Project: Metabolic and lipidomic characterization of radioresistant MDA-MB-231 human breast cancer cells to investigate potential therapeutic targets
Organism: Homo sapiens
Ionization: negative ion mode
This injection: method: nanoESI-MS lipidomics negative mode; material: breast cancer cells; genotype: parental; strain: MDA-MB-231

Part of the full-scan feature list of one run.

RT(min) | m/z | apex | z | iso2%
0.35 | 806.5 | 3.2e3 | - | -
0.35 | 510.2 | 2.7e3 | - | -
0.35 | 746.8 | 2.4e3 | - | -
0.35 | 540.4 | 2.3e3 | - | -
0.35 | 637.1 | 2.3e3 | - | -
0.35 | 540.1 | 3.2e3 | 1 | -
0.35 | 577.6 | 3.2e3 | - | -
0.35 | 640.3 | 3.0e3 | - | -
0.35 | 838.7 | 2.9e3 | - | -
0.35 | 1039.5 | 2.3e3 | - | -
0.35 | 609.9 | 5.2e3 | - | -
0.35 | 598.1 | 3.0e3 | - | -
0.35 | 550.5 | 2.8e3 | - | -
0.35 | 1038.0 | 2.5e3 | - | -
0.35 | 1042.7 | 2.5e3 | - | -
0.35 | 623.4 | 2.2e3 | - | -
0.35 | 789.5 | 5.2e3 | - | -
0.35 | 606.9 | 4.8e3 | - | -
0.35 | 722.6 | 2.5e3 | - | -
0.35 | 512.1 | 2.2e3 | - | -
0.35 | 764.4 | 2.2e3 | - | -
0.36 | 718.7 | 4.9e3 | - | -
0.36 | 582.4 | 4.7e3 | - | -
0.36 | 790.6 | 4.4e3 | - | -
0.36 | 552.2 | 4.4e3 | - | -
0.36 | 560.1 | 3.9e3 | - | -
0.36 | 833.3 | 3.0e3 | - | -
0.36 | 837.5 | 3.0e3 | 1 | -
0.36 | 792.4 | 2.7e3 | - | -
0.36 | 623.1 | 2.5e3 | - | -
0.36 | 1063.1 | 2.5e3 | 1 | -
0.36 | 1040.0 | 2.4e3 | - | -
0.36 | 859.3 | 2.2e3 | - | -
0.36 | 607.0 | 4.5e3 | - | -
0.36 | 601.0 | 2.3e3 | - | -
0.36 | 745.6 | 2.2e3 | - | -
0.36 | 549.8 | 2.9e3 | - | -
0.36 | 911.6 | 2.7e3 | - | -
0.36 | 631.1 | 2.6e3 | - | -
0.36 | 583.0 | 5.0e3 | - | -
0.36 | 560.5 | 5.0e3 | - | -
0.36 | 621.9 | 2.6e3 | - | -
0.36 | 862.5 | 2.5e3 | - | -
0.36 | 1067.3 | 2.4e3 | - | -
0.36 | 641.1 | 2.3e3 | - | -
0.36 | 911.5 | 2.2e3 | - | -
0.36 | 612.2 | 4.8e3 | - | -
0.36 | 1065.5 | 3.8e3 | - | -
0.36 | 617.0 | 3.3e3 | - | -
0.36 | 864.6 | 3.2e3 | - | -
0.36 | 641.9 | 2.7e3 | - | -
0.36 | 622.2 | 2.5e3 | - | -
0.36 | 579.4 | 2.4e3 | - | -
0.37 | 607.1 | 4.2e3 | - | -
0.37 | 836.5 | 4.1e3 | - | -
0.37 | 836.8 | 3.5e3 | - | -
0.37 | 833.5 | 3.5e3 | - | -
0.37 | 1085.2 | 3.4e3 | 1 | -
0.37 | 749.5 | 3.4e3 | 1 | -
0.37 | 626.2 | 3.0e3 | - | -
0.37 | 1063.2 | 3.0e3 | - | -
0.37 | 1068.8 | 2.8e3 | - | -
0.37 | 599.9 | 3.7e3 | - | -
0.37 | 821.8 | 2.6e3 | - | -
0.37 | 835.1 | 2.5e3 | - | -
0.37 | 1038.2 | 2.5e3 | - | -
0.37 | 720.6 | 2.4e3 | - | -
0.37 | 615.6 | 4.5e3 | - | -
0.37 | 580.2 | 4.1e3 | - | -
0.37 | 581.3 | 2.8e3 | - | -
0.37 | 719.7 | 2.6e3 | - | -
0.37 | 575.7 | 2.6e3 | - | -
0.37 | 1030.3 | 2.6e3 | - | -
0.37 | 842.6 | 2.3e3 | - | -
0.37 | 746.5 | 3.3e3 | - | -
0.37 | 1061.2 | 2.6e3 | - | -
0.38 | 597.3 | 3.5e3 | - | -
0.38 | 758.6 | 3.2e3 | - | -
0.38 | 591.7 | 3.1e3 | - | -
0.38 | 600.3 | 2.9e3 | - | -
0.38 | 624.2 | 2.5e3 | - | -
0.38 | 813.5 | 2.4e3 | - | -
0.38 | 587.4 | 5.1e3 | - | -
0.38 | 567.3 | 4.9e3 | - | -
0.38 | 888.6 | 3.8e3 | - | -
0.38 | 809.9 | 3.8e3 | - | -
0.38 | 557.0 | 3.6e3 | - | -
0.38 | 583.7 | 3.6e3 | - | -
0.38 | 834.5 | 3.3e3 | - | -
0.38 | 549.1 | 2.7e3 | - | -
0.38 | 575.4 | 2.3e3 | - | -
0.38 | 568.2 | 5.7e3 | - | -
0.38 | 835.6 | 5.3e3 | - | -
0.38 | 539.1 | 5.2e3 | - | -
0.38 | 818.4 | 5.0e3 | - | -
0.38 | 587.9 | 4.3e3 | - | -
0.38 | 649.1 | 2.7e3 | - | -
0.38 | 721.6 | 2.5e3 | - | -
0.38 | 884.7 | 2.3e3 | - | -
0.38 | 565.9 | 5.6e3 | - | -
0.38 | 886.5 | 5.5e3 | - | -
0.38 | 538.0 | 5.0e3 | - | -
0.38 | 748.6 | 4.9e3 | - | -
0.38 | 550.1 | 4.1e3 | - | -
0.38 | 595.9 | 3.7e3 | - | -
0.38 | 809.7 | 3.4e3 | - | -
0.38 | 775.5 | 3.3e3 | - | -
0.38 | 1061.6 | 2.4e3 | - | -
0.38 | 1040.2 | 2.2e3 | - | -
0.38 | 576.1 | 4.2e3 | - | -
0.38 | 558.1 | 3.2e3 | - | -
0.38 | 551.3 | 2.8e3 | - | -
0.38 | 837.6 | 2.5e3 | - | -
0.38 | 804.7 | 2.4e3 | - | -
0.39 | 818.4 | 4.9e3 | - | -
0.39 | 833.3 | 3.7e3 | - | -
0.39 | 766.5 | 2.5e3 | - | -
0.39 | 615.4 | 3.6e3 | - | -
0.39 | 719.5 | 3.4e3 | - | -
0.39 | 617.1 | 3.3e3 | - | -
0.39 | 577.4 | 3.0e3 | - | -
0.39 | 625.1 | 2.6e3 | - | -
0.39 | 590.6 | 2.5e3 | - | -
0.39 | 551.6 | 2.4e3 | - | -
0.39 | 614.7 | 2.3e3 | - | -
0.39 | 585.8 | 5.7e3 | - | -
0.39 | 509.0 | 5.4e3 | - | -
0.39 | 538.7 | 3.9e3 | - | -
0.39 | 534.3 | 3.8e3 | - | -
0.39 | 613.3 | 3.3e3 | - | -
0.39 | 888.9 | 2.6e3 | - | -
0.39 | 605.1 | 2.5e3 | - | -
0.39 | 811.1 | 2.4e3 | - | -
0.39 | 792.5 | 2.4e3 | - | -
0.39 | 1062.7 | 2.3e3 | - | -
0.39 | 636.1 | 2.3e3 | - | -
0.39 | 613.8 | 3.1e3 | - | -
0.39 | 818.0 | 2.7e3 | - | -
0.39 | 639.7 | 2.6e3 | - | -
0.39 | 1068.6 | 2.6e3 | - | -
0.39 | 749.5 | 2.3e3 | - | -
0.39 | 618.2 | 3.5e3 | - | -
0.39 | 575.7 | 3.3e3 | - | -
0.39 | 1040.5 | 3.2e3 | - | -
0.39 | 598.5 | 2.6e3 | - | -
0.39 | 791.4 | 2.5e3 | - | -
0.39 | 637.1 | 2.5e3 | - | -
0.39 | 831.3 | 2.2e3 | - | -
0.40 | 592.2 | 5.1e3 | - | -
0.40 | 883.6 | 2.8e3 | - | -
0.40 | 631.7 | 2.6e3 | - | -
0.40 | 634.3 | 2.6e3 | - | -
0.40 | 554.2 | 2.4e3 | - | -
0.40 | 1038.4 | 2.3e3 | - | -
0.40 | 635.3 | 2.3e3 | - | -
0.40 | 580.4 | 3.0e3 | - | -
0.40 | 589.2 | 2.9e3 | - | -
0.40 | 626.2 | 2.7e3 | - | -
0.40 | 507.0 | 2.3e3 | - | -
0.40 | 567.0 | 3.9e3 | - | -
0.40 | 559.6 | 3.7e3 | - | -
0.40 | 591.2 | 3.6e3 | - | -
0.40 | 750.5 | 2.8e3 | 1 | -
0.40 | 844.5 | 2.8e3 | - | -
0.40 | 556.5 | 2.7e3 | - | -
0.40 | 775.6 | 2.7e3 | - | -
0.40 | 508.5 | 2.5e3 | - | -
0.40 | 1064.9 | 2.4e3 | - | -
0.40 | 538.8 | 5.1e3 | - | -
0.40 | 759.1 | 4.2e3 | - | -
0.40 | 773.6 | 2.3e3 | - | -
0.41 | 582.8 | 5.6e3 | - | -
0.41 | 583.9 | 5.6e3 | - | -
0.41 | 597.2 | 3.8e3 | - | -
0.41 | 1064.4 | 3.1e3 | 1 | -
0.41 | 625.9 | 2.4e3 | - | -
0.41 | 718.6 | 5.1e3 | - | -
0.41 | 615.5 | 3.4e3 | - | -
0.41 | 883.6 | 3.0e3 | - | -
0.41 | 1041.3 | 3.0e3 | - | -
0.41 | 749.5 | 2.5e3 | - | -
0.41 | 783.4 | 2.5e3 | - | -
0.41 | 844.4 | 2.3e3 | - | -
0.41 | 534.0 | 3.1e3 | - | -
0.41 | 776.6 | 3.1e3 | - | -
0.41 | 1041.8 | 2.6e3 | - | -
0.41 | 846.6 | 2.3e3 | - | -
0.41 | 1088.4 | 2.2e3 | - | -
0.41 | 861.6 | 4.2e3 | - | -
0.41 | 618.4 | 2.7e3 | - | -
0.41 | 648.0 | 2.3e3 | - | -
0.41 | 790.4 | 4.4e3 | - | -
0.41 | 719.6 | 3.1e3 | 1 | -
0.42 | 580.1 | 4.3e3 | - | -
0.42 | 632.9 | 3.3e3 | - | -
0.42 | 1066.8 | 3.0e3 | - | -
0.42 | 819.5 | 4.0e3 | - | -
0.42 | 624.3 | 3.8e3 | - | -
0.42 | 551.1 | 3.5e3 | - | -
0.42 | 567.6 | 3.3e3 | - | -
0.42 | 831.7 | 3.0e3 | - | -
0.42 | 606.4 | 2.8e3 | - | -
0.42 | 831.6 | 2.7e3 | - | -
0.42 | 1063.3 | 2.5e3 | - | -
0.42 | 862.5 | 2.3e3 | - | -
0.42 | 718.7 | 5.7e3 | - | -
0.42 | 1069.4 | 2.6e3 | - | -
0.42 | 837.5 | 2.6e3 | - | -
0.42 | 592.1 | 5.0e3 | - | -
0.42 | 808.5 | 4.9e3 | - | -
0.42 | 748.6 | 4.3e3 | - | -
0.42 | 552.1 | 3.5e3 | 1 | -
0.42 | 614.0 | 3.4e3 | - | -
0.42 | 806.5 | 3.2e3 | - | -
0.42 | 810.2 | 3.0e3 | - | -
0.42 | 773.6 | 2.7e3 | - | -
0.42 | 721.6 | 2.5e3 | - | -
0.42 | 619.1 | 2.3e3 | - | -
0.42 | 634.4 | 2.2e3 | - | -
0.42 | 1067.6 | 2.6e3 | - | -
0.42 | 834.0 | 2.3e3 | - | -
0.42 | 838.5 | 2.3e3 | 1 | -
0.42 | 716.6 | 2.2e3 | - | -
0.43 | 642.2 | 2.8e3 | - | -
0.43 | 861.9 | 2.8e3 | - | -
0.43 | 577.8 | 5.1e3 | - | -
0.43 | 539.0 | 5.1e3 | - | -
0.43 | 809.5 | 4.2e3 | - | -
0.43 | 757.8 | 3.8e3 | - | -
0.43 | 632.0 | 3.2e3 | - | -
0.43 | 861.6 | 4.3e3 | - | -
0.43 | 1065.6 | 3.6e3 | 1 | -
0.43 | 580.8 | 2.4e3 | - | -
0.43 | 836.5 | 4.0e3 | - | -
0.43 | 591.3 | 3.7e3 | - | -
0.43 | 590.7 | 2.4e3 | - | -
0.43 | 644.1 | 2.3e3 | - | -
0.44 | 538.5 | 4.2e3 | - | -
0.44 | 587.5 | 4.0e3 | - | -
0.44 | 568.8 | 3.5e3 | - | -
0.44 | 632.9 | 3.1e3 | - | -
0.44 | 624.2 | 3.1e3 | - | -
0.44 | 533.1 | 3.0e3 | - | -
0.44 | 1062.5 | 2.4e3 | - | -
0.44 | 807.1 | 4.4e3 | - | -
0.44 | 510.1 | 3.1e3 | - | -
0.44 | 575.8 | 2.7e3 | - | -
0.44 | 581.4 | 2.6e3 | - | -
0.44 | 764.4 | 2.5e3 | - | -
0.44 | 722.6 | 2.3e3 | - | -
0.44 | 649.1 | 2.3e3 | - | -
0.44 | 835.5 | 4.8e3 | - | -
0.44 | 569.3 | 3.5e3 | 1 | -
0.44 | 593.0 | 3.1e3 | - | -
0.44 | 1039.6 | 2.6e3 | - | -
0.44 | 639.0 | 2.4e3 | - | -
0.44 | 792.4 | 2.4e3 | - | -
0.44 | 1012.6 | 2.4e3 | - | -
0.44 | 654.4 | 2.3e3 | - | -
0.44 | 484.1 | 2.3e3 | - | -
0.44 | 640.0 | 3.6e3 | - | -
0.44 | 774.7 | 3.1e3 | 1 | -
0.44 | 539.6 | 2.9e3 | - | -
0.44 | 804.5 | 2.8e3 | - | -
0.44 | 812.4 | 2.6e3 | - | -
0.44 | 862.7 | 2.4e3 | - | -
0.44 | 582.4 | 5.3e3 | - | -
0.44 | 611.7 | 3.2e3 | - | -
0.44 | 623.8 | 2.6e3 | - | -
0.44 | 628.1 | 2.4e3 | - | -
0.44 | 844.7 | 2.2e3 | 1 | -
0.45 | 592.5 | 3.8e3 | - | -
0.45 | 762.5 | 3.1e3 | - | -
0.45 | 588.7 | 2.6e3 | - | -
0.45 | 1061.2 | 2.4e3 | - | -
0.45 | 816.4 | 2.2e3 | - | -
0.45 | 789.5 | 5.6e3 | 1 | -
0.45 | 762.1 | 3.4e3 | - | -
0.45 | 633.0 | 3.2e3 | - | -
0.45 | 884.6 | 2.5e3 | - | -
0.45 | 811.6 | 2.3e3 | - | -
0.45 | 552.1 | 4.4e3 | - | -
0.45 | 593.6 | 4.0e3 | - | -
0.45 | 558.4 | 3.8e3 | - | -
0.45 | 600.3 | 3.4e3 | - | -
0.45 | 626.2 | 3.3e3 | - | -
0.45 | 634.0 | 2.8e3 | 1 | -
0.45 | 630.9 | 2.8e3 | - | -
0.45 | 630.1 | 2.5e3 | - | -
0.45 | 639.4 | 2.3e3 | - | -
0.45 | 588.1 | 3.8e3 | - | -
0.45 | 579.0 | 3.4e3 | - | -
0.45 | 775.6 | 3.0e3 | - | -
0.45 | 598.2 | 2.8e3 | - | -
0.45 | 889.6 | 2.7e3 | - | -
0.45 | 601.2 | 2.5e3 | - | -
0.45 | 774.4 | 2.4e3 | - | -
0.45 | 863.6 | 5.5e3 | 1 | 27
0.45 | 561.7 | 4.7e3 | - | -
0.45 | 818.8 | 3.5e3 | - | -
0.45 | 833.6 | 3.3e3 | - | -
0.45 | 1059.4 | 2.7e3 | 1 | -
0.45 | 549.0 | 2.5e3 | - | -
0.46 | 593.3 | 3.4e3 | - | -
0.46 | 719.6 | 3.4e3 | - | -
0.46 | 618.1 | 3.2e3 | - | -
0.46 | 776.5 | 3.1e3 | - | -
0.46 | 591.5 | 2.4e3 | - | -
0.46 | 599.5 | 2.4e3 | - | -
0.46 | 1064.5 | 2.4e3 | - | -
0.46 | 748.7 | 4.6e3 | - | -
0.46 | 582.2 | 4.4e3 | - | -
0.46 | 580.2 | 4.1e3 | - | -
0.46 | 835.9 | 3.1e3 | - | -
0.46 | 615.4 | 2.5e3 | - | -
0.46 | 784.9 | 4.8e3 | - | -
0.46 | 758.1 | 4.4e3 | - | -
0.46 | 540.2 | 4.3e3 | - | -
0.46 | 614.9 | 3.1e3 | - | -
0.46 | 857.4 | 2.2e3 | 1 | -
0.46 | 835.6 | 5.3e3 | - | -
0.46 | 748.5 | 4.9e3 | - | -
0.46 | 617.2 | 3.8e3 | - | -
0.46 | 534.3 | 3.6e3 | - | -
0.46 | 819.4 | 3.5e3 | - | -
0.46 | 746.6 | 2.7e3 | - | -
0.46 | 639.7 | 2.6e3 | - | -
0.46 | 1014.4 | 2.5e3 | - | -
0.47 | 790.5 | 4.6e3 | - | -
0.47 | 888.6 | 4.1e3 | - | -
0.47 | 784.0 | 4.1e3 | - | -
0.47 | 888.7 | 3.9e3 | - | -
0.47 | 776.7 | 3.7e3 | - | -
0.47 | 538.5 | 3.6e3 | - | -
0.47 | 883.6 | 3.1e3 | - | -
0.47 | 641.2 | 2.9e3 | - | -
0.47 | 569.3 | 2.9e3 | - | -
0.47 | 641.7 | 2.5e3 | - | -
0.47 | 804.2 | 2.3e3 | - | -
0.47 | 591.9 | 4.3e3 | - | -
0.47 | 750.6 | 3.2e3 | 1 | -
0.47 | 589.2 | 3.1e3 | - | -
0.47 | 838.4 | 2.7e3 | - | -
0.47 | 619.2 | 2.6e3 | - | -
0.47 | 583.3 | 5.4e3 | - | -
0.47 | 567.2 | 4.3e3 | - | -
0.47 | 606.7 | 3.7e3 | - | -
0.47 | 616.4 | 4.4e3 | - | -
0.47 | 556.9 | 4.0e3 | 1 | -
0.47 | 508.6 | 3.0e3 | - | -
0.47 | 831.6 | 2.7e3 | - | -
0.47 | 834.9 | 2.3e3 | - | -
0.47 | 820.4 | 2.3e3 | - | -
0.47 | 577.0 | 2.2e3 | - | -
0.47 | 1036.5 | 2.2e3 | 1 | -
0.47 | 510.6 | 2.7e3 | - | -
0.47 | 589.4 | 2.5e3 | - | -
0.47 | 832.4 | 2.5e3 | - | -
0.48 | 559.4 | 4.9e3 | - | -
0.48 | 606.2 | 2.9e3 | - | -
0.48 | 609.4 | 3.4e3 | - | -
0.48 | 630.3 | 2.6e3 | - | -
0.48 | 609.6 | 4.0e3 | - | -
0.48 | 551.1 | 3.5e3 | - | -
0.48 | 784.7 | 3.2e3 | - | -
0.48 | 577.5 | 2.6e3 | - | -
0.48 | 549.1 | 2.3e3 | - | -
0.48 | 551.5 | 3.2e3 | - | -
0.48 | 510.8 | 3.2e3 | - | -
0.48 | 613.8 | 2.5e3 | - | -
0.48 | 654.2 | 2.2e3 | - | -
0.49 | 762.5 | 2.6e3 | - | -
0.49 | 549.7 | 2.5e3 | - | -
0.49 | 633.1 | 2.3e3 | - | -
0.49 | 511.1 | 4.9e3 | 1 | -
0.49 | 861.9 | 2.3e3 | - | -
0.49 | 509.2 | 5.3e3 | - | -
0.49 | 567.1 | 4.6e3 | - | -
0.49 | 624.1 | 2.7e3 | - | -
0.50 | 806.9 | 2.9e3 | - | -
0.50 | 538.0 | 4.4e3 | - | -
0.50 | 593.3 | 3.0e3 | - | -
0.50 | 577.2 | 3.0e3 | - | -
0.50 | 582.9 | 5.4e3 | - | -
0.50 | 583.7 | 4.4e3 | - | -
0.50 | 1038.5 | 3.1e3 | - | -
0.50 | 722.5 | 2.8e3 | - | -
0.50 | 816.5 | 2.5e3 | - | -
0.50 | 778.6 | 2.3e3 | - | -
0.50 | 612.6 | 3.7e3 | - | -
0.50 | 607.0 | 3.7e3 | - | -
0.50 | 600.1 | 3.0e3 | - | -
0.50 | 790.8 | 2.9e3 | - | -
0.50 | 580.7 | 2.6e3 | - | -
0.50 | 719.6 | 2.4e3 | - | -
0.50 | 613.3 | 3.8e3 | - | -
0.50 | 1065.0 | 3.4e3 | - | -
0.50 | 617.9 | 3.1e3 | - | -
0.50 | 615.2 | 3.0e3 | - | -
0.50 | 1060.1 | 2.2e3 | - | -
